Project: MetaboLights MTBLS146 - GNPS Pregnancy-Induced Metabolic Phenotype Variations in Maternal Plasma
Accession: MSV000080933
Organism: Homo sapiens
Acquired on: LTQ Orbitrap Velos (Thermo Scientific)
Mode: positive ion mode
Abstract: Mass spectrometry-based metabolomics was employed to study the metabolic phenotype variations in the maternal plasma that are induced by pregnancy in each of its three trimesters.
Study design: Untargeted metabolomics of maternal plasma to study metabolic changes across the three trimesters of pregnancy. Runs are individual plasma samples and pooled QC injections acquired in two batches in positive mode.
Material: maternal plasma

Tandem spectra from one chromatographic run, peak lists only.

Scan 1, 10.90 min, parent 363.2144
Mass | INTENSITY
345.2975 | 0.621
335.2363 | 0.043
328.0125 | 0.034
327.3038 | 1.000
317.2851 | 0.032
315.3062 | 0.079
309.2754 | 0.644
299.3069 | 0.071
297.2917 | 0.228
291.2769 | 0.180
285.2575 | 0.071
281.2758 | 0.160
279.3066 | 0.078
273.2162 | 0.028
269.2641 | 0.139
267.2549 | 0.299
265.2158 | 0.035
263.3290 | 0.058
261.2824 | 0.029
253.2037 | 0.033
251.2206 | 0.079
249.2397 | 0.076
241.2252 | 0.091
239.1670 | 0.037
231.1957 | 0.029
225.2598 | 0.052
223.1939 | 0.057
209.1826 | 0.038
207.1432 | 0.028
187.1263 | 0.045
175.1296 | 0.032
173.1461 | 0.033
171.1260 | 0.035
163.1159 | 0.027
147.1208 | 0.045
121.0989 | 0.114

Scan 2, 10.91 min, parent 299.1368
Mass | INTENSITY
285.1911 | 0.042
284.2168 | 0.281
283.2289 | 0.035
282.2067 | 0.178
281.2535 | 0.111
272.2350 | 0.144
271.2340 | 1.000
269.1931 | 0.041
267.3103 | 0.025
258.2186 | 0.024
257.2085 | 0.163
256.2022 | 0.078
255.2251 | 0.186
254.2033 | 0.158
253.2502 | 0.052
241.2039 | 0.032
240.1820 | 0.226
239.1928 | 0.186
238.2089 | 0.079
227.1824 | 0.052
226.1631 | 0.112
225.1500 | 0.073
212.1962 | 0.066
211.1185 | 0.059
198.1056 | 0.059
197.1372 | 0.020

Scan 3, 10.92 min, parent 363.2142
Mass | INTENSITY
345.3079 | 0.658
335.2594 | 0.050
327.9195 | 0.030
327.3081 | 1.000
317.3112 | 0.032
315.3485 | 0.069
309.2984 | 0.615
299.3151 | 0.062
297.2910 | 0.227
291.2787 | 0.178
287.3249 | 0.034
285.2706 | 0.082
281.2855 | 0.170
279.2842 | 0.078
269.2526 | 0.151
267.2723 | 0.326
265.2743 | 0.035
263.2029 | 0.052
261.2979 | 0.037
251.2446 | 0.092
249.2449 | 0.075
241.2714 | 0.076
239.2145 | 0.044
231.1995 | 0.036
227.1902 | 0.028
225.1659 | 0.053
223.2091 | 0.057
211.1301 | 0.028
209.1800 | 0.046
201.1676 | 0.032
187.1380 | 0.038
185.1656 | 0.037
175.1254 | 0.036
171.2046 | 0.036
147.0917 | 0.046
121.0844 | 0.107

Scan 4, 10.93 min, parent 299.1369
Mass | INTENSITY
285.1703 | 0.043
284.2078 | 0.284
283.2173 | 0.026
282.2090 | 0.165
281.2395 | 0.115
272.2053 | 0.127
271.2275 | 1.000
269.1769 | 0.039
258.2256 | 0.025
257.1852 | 0.170
256.2438 | 0.069
255.2350 | 0.179
254.1936 | 0.173
253.2078 | 0.059
241.2050 | 0.039
240.1782 | 0.223
239.1650 | 0.192
238.1648 | 0.072
236.1654 | 0.021
227.1389 | 0.059
226.1429 | 0.143
225.1755 | 0.075
212.1330 | 0.067
211.1493 | 0.058
210.2171 | 0.025
198.1169 | 0.068
197.1062 | 0.029

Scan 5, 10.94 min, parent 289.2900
Mass | INTENSITY
271.3303 | 0.117
270.3138 | 0.183
107.0805 | 0.101
106.0739 | 1.000
89.1088 | 0.033
88.0929 | 0.261

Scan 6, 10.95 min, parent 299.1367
Mass | INTENSITY
285.1974 | 0.040
284.1361 | 0.301
283.1486 | 0.037
282.1697 | 0.156
281.1952 | 0.132
272.2058 | 0.137
271.1797 | 1.000
270.1678 | 0.024
269.2030 | 0.036
267.2516 | 0.026
264.2199 | 0.021
257.1636 | 0.168
256.1524 | 0.081
255.1888 | 0.174
254.1459 | 0.174
253.1692 | 0.053
241.2336 | 0.025
240.1574 | 0.209
239.1575 | 0.184
238.1737 | 0.066
227.1378 | 0.058
226.1303 | 0.115
225.1252 | 0.064
212.1248 | 0.075
211.1062 | 0.051
198.1486 | 0.063
197.0750 | 0.024

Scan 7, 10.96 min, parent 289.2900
Mass | INTENSITY
107.1218 | 0.093
106.1320 | 1.000
89.1048 | 0.029
88.1094 | 0.256

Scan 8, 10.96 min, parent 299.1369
Mass | INTENSITY
285.2237 | 0.029
284.1968 | 0.246
283.1951 | 0.023
282.2124 | 0.161
281.2466 | 0.121
272.2124 | 0.117
271.2266 | 1.000
269.2030 | 0.039
258.2052 | 0.022
257.2147 | 0.158
256.1892 | 0.075
255.2070 | 0.168
254.2370 | 0.150
253.2440 | 0.058
241.2464 | 0.027
240.1943 | 0.204
239.1749 | 0.185
238.2029 | 0.076
236.2455 | 0.022
227.1868 | 0.056
226.1464 | 0.118
225.1297 | 0.059
212.1535 | 0.060
211.1210 | 0.046
210.1697 | 0.022
198.1152 | 0.048

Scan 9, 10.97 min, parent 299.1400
Mass | INTENSITY
285.1795 | 0.032
284.1873 | 0.280
283.1674 | 0.028
282.1999 | 0.185
281.2363 | 0.140
280.2446 | 0.021
272.1768 | 0.120
271.2018 | 1.000
269.2442 | 0.053
267.1710 | 0.026
264.2231 | 0.020
258.2476 | 0.027
257.1845 | 0.174
256.1405 | 0.079
255.2108 | 0.179
254.1755 | 0.165
253.2015 | 0.062
241.2528 | 0.027
240.1570 | 0.224
239.1958 | 0.194
238.1750 | 0.078
227.1603 | 0.071
226.1515 | 0.130
225.1295 | 0.062
212.1482 | 0.074
211.1551 | 0.070
210.1255 | 0.023
198.1089 | 0.073
197.0765 | 0.025

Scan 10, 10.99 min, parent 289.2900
Mass | INTENSITY
272.3381 | 0.023
257.2821 | 0.028
233.2534 | 0.020
107.1281 | 1.000

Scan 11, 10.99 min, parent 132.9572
Mass | INTENSITY
106.0891 | 0.024
105.0928 | 1.000
101.0421 | 0.589
88.9865 | 0.756
88.0446 | 0.054
87.0307 | 0.083

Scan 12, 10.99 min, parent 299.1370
Mass | INTENSITY
285.1595 | 0.034
284.2000 | 0.305
283.1897 | 0.026
282.1986 | 0.176
281.2595 | 0.154
280.3389 | 0.022
272.2169 | 0.103
271.2112 | 1.000
269.2018 | 0.037
267.2488 | 0.028
264.2497 | 0.023
257.2190 | 0.208
256.1772 | 0.073
255.1894 | 0.156
254.1824 | 0.154
253.2142 | 0.067
241.2835 | 0.029
240.1888 | 0.230
239.1776 | 0.194
238.1994 | 0.083
227.1366 | 0.061
226.1813 | 0.117
225.1478 | 0.073
212.1562 | 0.072
211.1280 | 0.059
210.1900 | 0.022
199.2142 | 0.021
198.1191 | 0.069

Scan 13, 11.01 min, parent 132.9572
Mass | INTENSITY
105.0784 | 1.000
101.0148 | 0.415
93.0285 | 0.037
91.1250 | 0.037
89.9825 | 0.034
88.9847 | 0.556
88.1170 | 0.066
87.1010 | 0.055

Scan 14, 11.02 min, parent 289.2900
Mass | INTENSITY
286.3420 | 0.104
280.7068 | 0.066
275.0935 | 0.070
272.7235 | 0.040
272.1016 | 0.422
268.2792 | 0.046
261.2837 | 0.118
257.1625 | 0.277
242.3060 | 0.162
231.9977 | 0.094
229.1733 | 0.050
225.1185 | 0.128
221.0278 | 0.167
218.1938 | 0.062
211.2071 | 0.159
205.2296 | 0.072
204.2370 | 0.147
201.1408 | 0.168
171.1086 | 0.099
163.1243 | 0.122
141.1278 | 0.052
139.0243 | 0.044
104.1376 | 0.196
103.1315 | 1.000
90.1225 | 0.103

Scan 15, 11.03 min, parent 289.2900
Mass | INTENSITY
245.3103 | 0.043
226.2769 | 0.028
107.1122 | 0.120
106.1447 | 1.000
103.1359 | 0.021
102.1424 | 0.208

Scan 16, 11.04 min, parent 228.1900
Mass | INTENSITY
211.8994 | 0.022
211.1876 | 0.728
210.2013 | 0.402
193.1516 | 1.000
175.1881 | 0.534
147.1369 | 0.031
135.1219 | 0.029
133.1152 | 0.033
129.1703 | 0.028
119.1193 | 0.023
111.1298 | 0.035
97.1079 | 0.046
95.1325 | 0.058

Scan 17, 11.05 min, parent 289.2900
Mass | INTENSITY
272.0007 | 0.026
245.2840 | 0.038
107.1075 | 0.122
106.1308 | 1.000
102.1357 | 0.200

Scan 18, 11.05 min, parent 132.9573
Mass | INTENSITY
105.1214 | 1.000
101.0732 | 0.581
93.1016 | 0.041
91.0794 | 0.137
90.1043 | 0.025
89.0437 | 0.804

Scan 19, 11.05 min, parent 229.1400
Mass | INTENSITY
212.1891 | 0.798
211.1572 | 1.000
201.1111 | 0.043
199.0625 | 0.028
197.1292 | 0.049
194.1576 | 0.978
193.1836 | 0.113
187.0525 | 0.052
183.1454 | 0.025
176.1698 | 0.478
173.1103 | 0.020
169.1513 | 0.030
147.0941 | 0.228
141.1816 | 0.053
135.1371 | 0.024
129.1068 | 0.253
117.1412 | 0.036
111.1001 | 0.064
109.0941 | 0.023
97.1325 | 0.025

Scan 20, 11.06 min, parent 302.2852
Mass | INTENSITY
285.2521 | 0.700
284.3481 | 0.058
258.2137 | 0.033
246.2801 | 0.198
228.2483 | 0.094
225.2001 | 0.022
220.1913 | 0.049
219.1641 | 0.032
207.2267 | 0.032
202.1389 | 0.449
201.1420 | 1.000
184.1755 | 0.025
183.1276 | 0.223
176.1349 | 0.067
173.1277 | 0.127
159.1508 | 0.034
158.1681 | 0.113
155.1471 | 0.048
150.0775 | 0.050
141.0814 | 0.045
132.0956 | 0.713
131.1525 | 0.173
127.1699 | 0.020
116.1373 | 0.031
115.0715 | 0.032
104.0923 | 0.251
103.0946 | 0.105

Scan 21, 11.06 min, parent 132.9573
Mass | INTENSITY
106.1363 | 0.043
105.1232 | 1.000
100.9924 | 0.598
90.0111 | 0.026
88.9672 | 0.762
88.0323 | 0.041
87.0908 | 0.095

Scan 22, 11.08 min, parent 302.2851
Mass | INTENSITY
285.2832 | 0.622
284.2056 | 0.061
258.2736 | 0.040
246.2990 | 0.160
228.2393 | 0.101
219.2667 | 0.041
207.1927 | 0.045
202.1891 | 0.491
201.1493 | 1.000
184.2131 | 0.023
183.1722 | 0.244
176.1377 | 0.086
173.1162 | 0.140
170.1896 | 0.024
165.1968 | 0.024
159.1658 | 0.040
158.1751 | 0.141
155.1573 | 0.062
150.1388 | 0.075
141.1228 | 0.036
132.1308 | 0.826
131.1288 | 0.199
129.1083 | 0.030
116.1313 | 0.021
115.0937 | 0.031
104.1415 | 0.313
103.1223 | 0.110
99.0908 | 0.020
90.0705 | 0.043

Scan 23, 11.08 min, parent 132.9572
Mass | INTENSITY
119.0886 | 0.027
106.1243 | 0.034
105.1216 | 1.000
101.0282 | 0.620
90.0458 | 0.023
88.9877 | 0.849
88.0093 | 0.043
87.1074 | 0.055

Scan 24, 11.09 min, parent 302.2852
Mass | INTENSITY
285.2392 | 0.540
258.2944 | 0.041
246.2597 | 0.174
228.2348 | 0.085
220.2617 | 0.048
219.1275 | 0.040
202.1378 | 0.420
201.1510 | 1.000
184.2210 | 0.020
183.1436 | 0.220
176.1352 | 0.092
173.1169 | 0.122
170.2016 | 0.024
159.1429 | 0.026
158.1482 | 0.120
157.1165 | 0.023
155.1036 | 0.043
150.1678 | 0.066
141.1825 | 0.042
132.0796 | 0.942
131.0835 | 0.218
129.0453 | 0.026
115.0781 | 0.036
104.0798 | 0.316
103.0791 | 0.120
101.0537 | 0.022

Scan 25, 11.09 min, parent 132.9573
Mass | INTENSITY
119.0373 | 0.027
115.0441 | 0.032
106.0944 | 0.023
105.0768 | 1.000
101.0146 | 0.758
93.1164 | 0.034
91.1134 | 0.062
89.0428 | 0.909
88.1201 | 0.087
87.0938 | 0.095

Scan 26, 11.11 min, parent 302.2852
Mass | INTENSITY
285.2784 | 0.498
284.3213 | 0.104
258.2772 | 0.041
228.2430 | 0.098
220.1549 | 0.058
219.1607 | 0.030
207.1928 | 0.021
202.1722 | 0.439
201.1573 | 1.000
183.1581 | 0.222
176.1286 | 0.104
173.1613 | 0.145
159.1437 | 0.033
158.1812 | 0.109
155.1491 | 0.059
150.1021 | 0.071
141.1261 | 0.031
132.1305 | 0.912
131.1256 | 0.211
127.1045 | 0.020
122.1629 | 0.022
115.0748 | 0.036
104.1128 | 0.305
103.1083 | 0.116
99.1320 | 0.021
90.0913 | 0.041

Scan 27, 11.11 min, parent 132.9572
Mass | INTENSITY
119.0600 | 0.036
101.0786 | 0.821
91.1189 | 0.091
88.9845 | 1.000
87.1085 | 0.120

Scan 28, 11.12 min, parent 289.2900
Mass | INTENSITY
226.2828 | 0.024
107.1440 | 0.113
106.1387 | 1.000
102.1409 | 0.203

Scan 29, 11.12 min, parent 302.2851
Mass | INTENSITY
285.2830 | 0.433
258.2240 | 0.033
246.2707 | 0.192
228.2034 | 0.084
220.2474 | 0.036
219.1820 | 0.033
207.2452 | 0.026
202.1428 | 0.408
201.1493 | 1.000
183.1611 | 0.222
176.1320 | 0.088
173.1384 | 0.135
158.1917 | 0.110
155.1274 | 0.048
150.0258 | 0.057
141.1452 | 0.039
132.1290 | 0.845
131.1269 | 0.199
104.1188 | 0.313
103.1074 | 0.105
90.0701 | 0.035

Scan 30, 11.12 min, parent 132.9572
Mass | INTENSITY
115.1284 | 0.023
105.1334 | 0.835
101.0613 | 0.886
93.1176 | 0.033
91.1042 | 0.057
89.9913 | 0.027
89.0185 | 1.000
87.0799 | 0.104

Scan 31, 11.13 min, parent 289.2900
Mass | INTENSITY
274.1715 | 0.021
261.1907 | 0.029
259.0152 | 0.058
257.2041 | 0.055
215.1477 | 0.053
201.1570 | 0.023
107.1408 | 1.000
89.1219 | 0.350

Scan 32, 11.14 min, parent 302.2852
Mass | INTENSITY
285.8897 | 0.025
285.2150 | 0.403
284.3535 | 0.109
258.2662 | 0.037
246.2194 | 0.166
228.2050 | 0.081
220.2008 | 0.043
219.1990 | 0.032
202.1200 | 0.460
201.1322 | 1.000
183.1112 | 0.221
176.1418 | 0.086
173.1188 | 0.118
170.1841 | 0.023
159.1283 | 0.041
158.1164 | 0.117
155.1015 | 0.053
150.0835 | 0.075
141.0891 | 0.036
132.0848 | 0.882
131.0874 | 0.207
129.0544 | 0.022
115.0238 | 0.034
104.0643 | 0.284
103.0758 | 0.107
90.0640 | 0.047

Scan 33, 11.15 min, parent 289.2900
Mass | INTENSITY
271.3014 | 0.121
270.3376 | 1.000
107.0983 | 0.030
106.1239 | 0.508
102.1276 | 0.111
88.1157 | 0.195

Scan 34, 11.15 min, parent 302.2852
Mass | INTENSITY
285.3297 | 0.369
246.3048 | 0.211
220.2420 | 0.049
219.1633 | 0.036
202.1994 | 0.410
201.1983 | 1.000
183.1786 | 0.205
176.2065 | 0.092
173.1776 | 0.117
159.1594 | 0.036
158.1851 | 0.118
150.1537 | 0.079
141.1434 | 0.035
132.1549 | 0.808
131.1647 | 0.201
129.1720 | 0.024
115.1438 | 0.037
104.1312 | 0.281
90.1238 | 0.037

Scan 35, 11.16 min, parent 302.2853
Mass | INTENSITY
285.2885 | 0.333
258.2091 | 0.020
246.2910 | 0.172
228.2590 | 0.096
220.2222 | 0.044
219.1284 | 0.029
202.1713 | 0.391
201.1756 | 1.000
183.1814 | 0.212
176.1441 | 0.089
173.1445 | 0.139
158.1716 | 0.120
155.1428 | 0.054
150.1374 | 0.072
141.1457 | 0.036
132.1251 | 0.841
131.1643 | 0.206
127.1537 | 0.021
115.1250 | 0.037
104.1309 | 0.320
103.1138 | 0.107

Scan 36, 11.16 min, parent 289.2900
Mass | INTENSITY
226.2785 | 0.032
107.1212 | 0.060
106.1221 | 1.000
102.1405 | 0.222
88.1197 | 0.402

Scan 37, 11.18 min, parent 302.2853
Mass | INTENSITY
285.2416 | 0.284
258.2160 | 0.032
246.2520 | 0.177
228.2499 | 0.089
220.2438 | 0.039
219.1793 | 0.032
207.1483 | 0.027
202.1221 | 0.405
201.1653 | 1.000
183.1330 | 0.242
176.1745 | 0.087
173.1494 | 0.128
159.1322 | 0.030
158.1748 | 0.105
157.1208 | 0.022
155.1134 | 0.043
150.0898 | 0.083
141.0799 | 0.038
132.1009 | 0.857
131.1146 | 0.195
129.0846 | 0.036
122.1613 | 0.021
115.0933 | 0.040
104.0798 | 0.281
103.0964 | 0.105
101.0916 | 0.026
90.1157 | 0.040

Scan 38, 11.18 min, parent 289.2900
Mass | INTENSITY
245.2917 | 0.039
244.2929 | 0.140
107.1308 | 0.093
106.1248 | 1.000
88.1236 | 0.413

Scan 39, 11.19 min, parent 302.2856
Mass | INTENSITY
285.2557 | 0.261
284.3174 | 0.064
246.3110 | 0.177
228.2525 | 0.092
220.2275 | 0.047
219.2184 | 0.043
202.1624 | 0.418
201.1532 | 1.000
183.1836 | 0.242
176.1629 | 0.085
173.1411 | 0.135
159.1575 | 0.035
158.1885 | 0.123
157.1147 | 0.020
155.1498 | 0.061
150.1075 | 0.075
141.1106 | 0.037
132.1228 | 0.805
131.1212 | 0.196
129.1509 | 0.024
104.1107 | 0.290
103.1327 | 0.108
90.0913 | 0.036

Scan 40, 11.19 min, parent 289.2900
Mass | INTENSITY
287.1761 | 0.022
286.2523 | 0.046
261.2229 | 0.069
260.2557 | 0.049
259.2007 | 0.057
257.2849 | 0.290
246.2998 | 0.043
242.0615 | 0.050
229.2633 | 0.066
225.2241 | 0.037
215.1316 | 0.050
207.0867 | 0.049
202.2574 | 0.064
201.2439 | 0.034
200.2135 | 0.023
191.1010 | 0.049
184.1168 | 0.043
163.1523 | 0.043
118.0993 | 0.119
89.1204 | 1.000
